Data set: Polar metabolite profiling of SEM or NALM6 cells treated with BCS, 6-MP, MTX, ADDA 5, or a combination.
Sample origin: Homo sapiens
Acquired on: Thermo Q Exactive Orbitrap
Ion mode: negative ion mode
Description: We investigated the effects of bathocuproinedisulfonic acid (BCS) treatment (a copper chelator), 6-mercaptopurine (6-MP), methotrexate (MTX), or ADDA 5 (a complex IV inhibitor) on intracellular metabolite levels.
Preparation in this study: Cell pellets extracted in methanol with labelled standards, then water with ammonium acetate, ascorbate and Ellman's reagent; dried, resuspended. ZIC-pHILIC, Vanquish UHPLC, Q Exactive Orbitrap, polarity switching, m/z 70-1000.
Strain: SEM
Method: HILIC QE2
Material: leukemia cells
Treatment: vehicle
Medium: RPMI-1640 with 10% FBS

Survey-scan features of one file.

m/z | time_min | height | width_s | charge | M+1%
430.940 | 3.54 | 1.9e5 | 17 | - | -
552.935 | 3.54 | 1.8e5 | 10 | - | -
213.964 | 3.54 | 1.8e5 | 6 | - | -
448.920 | 3.54 | 1.7e5 | 15 | - | -
96.057 | 3.54 | 1.7e5 | 71 | - | -
341.957 | 3.54 | 1.5e5 | 15 | - | -
124.042 | 3.54 | 1.4e5 | 6 | - | -
113.026 | 3.54 | 1.3e5 | 9 | - | -
111.010 | 3.57 | 1.9e6 | 10 | - | -
108.058 | 3.57 | 2.2e5 | 12 | - | -
90.010 | 3.59 | 1.1e6 | 4 | - | -
93.009 | 3.59 | 4.4e5 | 4 | - | -
89.014 | 3.59 | 3.2e5 | 7 | - | -
120.022 | 3.59 | 2.9e5 | 6 | - | -
165.020 | 3.59 | 1.8e5 | 7 | - | -
414.938 | 3.61 | 1.4e5 | 12 | - | -
153.989 | 3.62 | 2.1e5 | 7 | - | -
263.954 | 3.62 | 2.0e5 | 6 | - | -
154.982 | 3.62 | 1.7e5 | 19 | - | -
426.698 | 3.62 | 1.6e5 | 7 | - | -
82.961 | 3.62 | 1.3e5 | 6 | - | -
150.987 | 3.64 | 1.5e6 | 39 | - | -
111.058 | 3.64 | 5.7e5 | 20 | - | -
125.998 | 3.64 | 2.5e5 | 12 | - | -
93.035 | 3.64 | 1.8e5 | 105 | - | -
108.005 | 3.64 | 1.7e5 | 16 | - | -
116.965 | 3.64 | 1.5e5 | 9 | - | -
73.029 | 3.66 | 1.3e6 | 12 | - | -
87.009 | 3.66 | 8.3e5 | 17 | - | -
83.014 | 3.66 | 6.5e5 | 10 | - | -
141.021 | 3.66 | 4.0e5 | 31 | - | -
126.987 | 3.66 | 2.1e5 | 12 | - | -
394.757 | 3.68 | 2.7e5 | 5 | - | -
426.704 | 3.68 | 2.1e5 | 5 | - | -
308.960 | 3.68 | 1.9e5 | 14 | - | -
168.967 | 3.69 | 5.7e5 | 36 | - | -
201.002 | 3.69 | 3.7e5 | 4 | - | -
256.237 | 3.69 | 2.5e5 | 10 | - | -
382.984 | 3.69 | 2.3e5 | 17 | - | -
227.202 | 3.69 | 1.8e5 | 3 | - | -
229.036 | 3.69 | 1.6e5 | 4 | - | -
520.963 | 3.71 | 9.1e5 | 4 | 1 | 25
426.913 | 3.71 | 5.4e5 | 19 | - | -
245.971 | 3.71 | 1.9e6 | 3 | - | -
823.915 | 3.71 | 1.2e6 | 9 | 1 | 72
258.978 | 3.71 | 1.2e6 | 7 | - | -
426.968 | 3.71 | 1.0e6 | 10 | - | -
115.005 | 3.71 | 1.0e6 | 15 | - | -
127.005 | 3.71 | 7.0e5 | 15 | - | -
257.869 | 3.71 | 7.0e5 | 4 | - | -
394.753 | 3.71 | 5.6e5 | 4 | - | -
192.031 | 3.71 | 5.1e5 | 15 | - | -
395.170 | 3.71 | 4.7e5 | 3 | - | -
109.989 | 3.71 | 4.5e5 | 16 | - | -
268.046 | 3.71 | 4.5e5 | 17 | - | -
212.966 | 3.71 | 3.6e5 | 9 | - | -
127.977 | 3.71 | 3.2e5 | 13 | - | -
228.052 | 3.71 | 2.4e5 | 8 | - | -
262.961 | 3.71 | 2.0e5 | 9 | - | -
294.969 | 3.71 | 1.9e5 | 4 | - | -
229.016 | 3.71 | 1.9e5 | 7 | - | -
99.009 | 3.74 | 2.2e6 | 16 | - | -
185.961 | 3.74 | 1.0e6 | 19 | - | -
106.997 | 3.74 | 9.8e5 | 6 | - | -
230.947 | 3.74 | 7.7e5 | 22 | - | -
198.978 | 3.74 | 7.1e5 | 26 | - | -
154.995 | 3.74 | 5.1e5 | 7 | - | -
260.923 | 3.74 | 4.8e5 | 9 | - | -
113.962 | 3.74 | 4.7e5 | 29 | - | -
85.029 | 3.74 | 4.2e5 | 34 | - | -
80.980 | 3.74 | 3.8e5 | 7 | - | -
191.021 | 3.74 | 3.5e5 | 6 | - | -
305.979 | 3.74 | 1.4e5 | 4 | - | -
402.968 | 3.74 | 1.3e5 | 7 | - | -
277.996 | 3.76 | 4.4e5 | 6 | - | -
230.963 | 3.76 | 3.5e5 | 8 | - | -
167.990 | 3.76 | 2.1e6 | 48 | - | -
261.958 | 3.76 | 1.3e6 | 5 | - | -
183.000 | 3.76 | 7.0e5 | 17 | - | -
426.961 | 3.76 | 6.5e5 | 4 | - | -
141.956 | 3.76 | 5.7e5 | 17 | - | -
153.989 | 3.76 | 4.5e5 | 7 | - | -
167.959 | 3.76 | 4.2e5 | 12 | - | -
625.951 | 3.76 | 3.4e5 | 7 | - | -
133.042 | 3.76 | 3.1e5 | 6 | - | -
83.991 | 3.76 | 2.7e5 | 6 | - | -
426.705 | 3.76 | 2.4e5 | 7 | - | -
475.003 | 3.76 | 1.9e5 | 4 | - | -
259.095 | 3.76 | 1.8e5 | 4 | - | -
323.982 | 3.76 | 1.7e5 | 3 | - | -
170.959 | 3.79 | 2.3e6 | 41 | - | -
114.969 | 3.79 | 1.8e6 | 35 | - | -
200.957 | 3.79 | 8.5e5 | 19 | - | -
155.964 | 3.79 | 5.4e5 | 15 | - | -
366.970 | 3.79 | 4.8e5 | 17 | - | -
139.024 | 3.79 | 4.7e5 | 9 | - | -
295.964 | 3.79 | 4.1e5 | 4 | - | -
231.955 | 3.79 | 3.8e5 | 14 | - | -
199.949 | 3.79 | 3.0e5 | 12 | - | -
273.969 | 3.79 | 2.8e5 | 4 | - | -
